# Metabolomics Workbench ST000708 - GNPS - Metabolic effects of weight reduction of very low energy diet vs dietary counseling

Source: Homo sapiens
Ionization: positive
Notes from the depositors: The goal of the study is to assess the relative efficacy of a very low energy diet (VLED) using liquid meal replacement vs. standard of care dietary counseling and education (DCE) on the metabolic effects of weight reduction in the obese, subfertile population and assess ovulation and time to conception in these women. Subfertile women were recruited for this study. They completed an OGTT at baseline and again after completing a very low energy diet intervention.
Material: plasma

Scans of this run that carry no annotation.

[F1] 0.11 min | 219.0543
98.9716:100 159.0258:30 158.9889:14 54.9862:6 203.1334:6

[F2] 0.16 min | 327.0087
98.9855:100 327.0105:88 174.9921:51 251.0014:50 152.0625:9 80.9778:9 215.0250:7 251.0448:7 233.0361:5

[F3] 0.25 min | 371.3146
129.0534:100 371.3199:79 354.1783:39 111.0451:36 259.1849:36 147.0658:35 355.0652:34 250.9672:33 266.9904:29 241.1787:20 268.2675:18 310.9586:15 101.0649:10 55.0566:9 88.1121:9 248.9512:9 354.3523:8 354.2221:8 354.2779:8 183.0660:8 163.1537:7 157.1135:7

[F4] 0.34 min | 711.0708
338.0499:100 497.0580:71 499.0559:67 444.0573:67 391.0529:53 446.0514:53 336.0520:47 711.0710:41 285.0471:35 340.0468:32 605.0618:31 393.0497:26 283.0480:25 389.0546:20 552.0572:20 461.1817:20 658.0670:20 561.2007:19 442.0562:18 550.0607:16 579.2048:15 495.0616:14

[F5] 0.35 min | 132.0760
132.0723:100 86.0938:56 90.0512:27 69.0783:12 90.0655:5 58.0670:4 115.0851:4

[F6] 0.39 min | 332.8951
136.9399:100 234.9163:76 332.8940:30

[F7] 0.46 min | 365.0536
283.0494:100 365.0520:35 305.1062:34 245.0827:17 120.0802:10 267.0735:9 348.2278:7 331.1679:5 282.1515:5

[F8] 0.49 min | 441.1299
441.1298:100 283.0476:7 321.0146:6 396.9901:5 267.0750:2 381.0712:1 380.9513:1 337.0311:1

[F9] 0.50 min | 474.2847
474.2851:100 88.1130:49 88.0771:3 268.0756:2 414.2156:2

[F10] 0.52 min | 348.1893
331.0044:100 348.1941:95 120.0822:88 331.1674:60 313.2077:59 98.9837:53 174.9935:38 313.2758:34 287.9986:32 254.9976:24 331.0365:21 113.0604:19 253.0005:17 176.9865:16 247.0691:15 331.2640:14 264.1330:12 304.0182:10 72.0902:8 101.0573:8 176.9816:8 165.0989:7

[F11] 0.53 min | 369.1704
309.0933:100 105.0710:79 197.1247:51 251.1010:26 327.0963:22 161.1547:15 105.0835:12 99.0458:12 309.1413:7

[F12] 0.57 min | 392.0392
149.0222:100 376.2761:34 271.1197:23 150.0320:21 375.2405:20 332.0234:19 271.9372:17 167.0468:13 357.2909:13 376.2509:10 357.2776:10 329.8768:6 271.9274:6 189.1692:5
